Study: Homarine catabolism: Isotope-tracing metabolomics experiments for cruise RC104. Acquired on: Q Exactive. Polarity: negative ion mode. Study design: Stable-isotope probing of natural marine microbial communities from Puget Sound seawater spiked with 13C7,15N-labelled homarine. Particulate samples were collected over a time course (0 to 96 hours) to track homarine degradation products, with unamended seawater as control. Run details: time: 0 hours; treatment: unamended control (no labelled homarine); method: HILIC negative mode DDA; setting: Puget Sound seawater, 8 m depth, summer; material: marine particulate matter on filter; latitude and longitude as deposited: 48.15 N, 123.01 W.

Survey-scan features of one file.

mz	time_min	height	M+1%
114.9850	22.67	1.5e4	-
222.9142	22.67	1.4e4	-
340.9161	22.67	1.4e4	-
112.9843	22.72	2.9e4	-
61.0028	22.72	2.1e4	-
253.9023	22.72	1.8e4	-
199.9376	22.72	1.4e4	-
212.0257	22.72	1.4e4	-
119.0431	22.74	1.2e4	-
220.9440	22.76	1.9e4	-
242.4232	22.76	1.9e4	-
118.0077	22.78	3.2e4	-
261.9129	22.78	2.4e4	-
146.0964	22.78	2.1e4	-
212.1322	22.80	3.1e4	-
245.9134	22.80	1.9e4	-
136.9389	22.80	1.6e4	-
103.0288	22.80	1.5e4	-
356.8938	22.80	1.4e4	-
61.0362	22.83	3.4e4	-
224.9346	22.83	1.7e4	-
296.8975	22.85	1.4e4	-
153.0407	22.85	1.2e4	-
186.0664	22.87	1.7e4	-
107.0602	22.87	1.7e4	-
108.0320	22.87	1.6e4	-
237.1238	22.87	1.2e4	-
132.0295	22.87	1.2e4	-
158.0714	22.89	2.5e4	-
148.0617	22.89	2.1e4	-
121.0031	22.89	1.6e4	-
106.0159	22.89	1.4e4	-
148.0142	22.89	1.2e4	-
157.0107	22.91	2.5e4	-
250.9218	22.91	2.1e4	-
123.6915	22.91	1.4e4	-
116.0241	22.93	7.4e4	-
230.1042	22.93	2.5e4	-
211.0619	22.93	1.8e4	-
138.0379	22.93	1.5e4	-
112.0139	22.93	1.5e4	-
195.0516	22.93	1.3e4	-
243.0995	22.95	1.6e4	-
157.0105	22.95	1.6e4	-
251.9204	22.95	1.3e4	-
212.0180	22.97	3.1e4	-
172.9694	22.97	1.5e4	-
212.1232	22.97	1.4e4	-
164.0567	22.99	2.1e4	-
263.9113	23.02	3.7e4	-
168.9601	23.04	2.3e4	-
193.9723	23.04	2.3e4	-
171.1381	23.04	2.1e4	-
166.9513	23.04	1.6e4	-
215.0568	23.04	1.5e4	-
131.0603	23.04	1.5e4	-
195.9468	23.06	2.2e4	-
160.0699	23.06	1.6e4	-
288.9576	23.06	1.5e4	-
311.8962	23.08	1.4e4	-
211.9116	23.10	3.9e4	-
212.2363	23.10	2.6e4	-
100.9980	23.10	2.3e4	-
137.0709	23.10	2.2e4	-
165.0659	23.10	1.8e4	-
230.9542	23.10	1.5e4	-
220.9160	23.10	1.4e4	-
93.0000	23.10	1.3e4	-
300.9239	23.12	1.5e4	-
111.9878	23.12	1.4e4	-
208.9492	23.14	5.1e4	-
270.0655	23.14	2.9e4	-
272.8990	23.14	2.4e4	-
143.0701	23.14	1.5e4	-
116.0191	23.16	3.2e4	-
264.9104	23.16	1.6e4	-
199.0729	23.16	1.4e4	-
61.9980	23.18	3.0e4	-
187.9299	23.18	2.8e4	-
125.0537	23.18	1.5e4	-
204.0520	23.18	1.2e4	-
190.9179	23.21	3.2e4	-
146.0964	23.21	1.8e4	-
215.0931	23.21	1.4e4	-
61.0194	23.23	3.3e4	-
262.9013	23.23	2.5e4	-
192.9716	23.25	8.1e4	-
109.0224	23.25	2.0e4	-
124.0585	23.25	1.8e4	-
178.0249	23.25	1.7e4	-
156.9384	23.25	1.7e4	-
191.9748	23.27	6.5e4	-
143.0450	23.27	4.4e4	-
271.9004	23.27	2.5e4	-
225.0887	23.27	2.0e4	-
199.1695	23.29	1.4e4	-
98.9655	23.30	6.5e4	-
122.0540	23.33	2.0e4	-
210.0589	23.35	8.0e4	-
131.0432	23.35	2.7e4	-
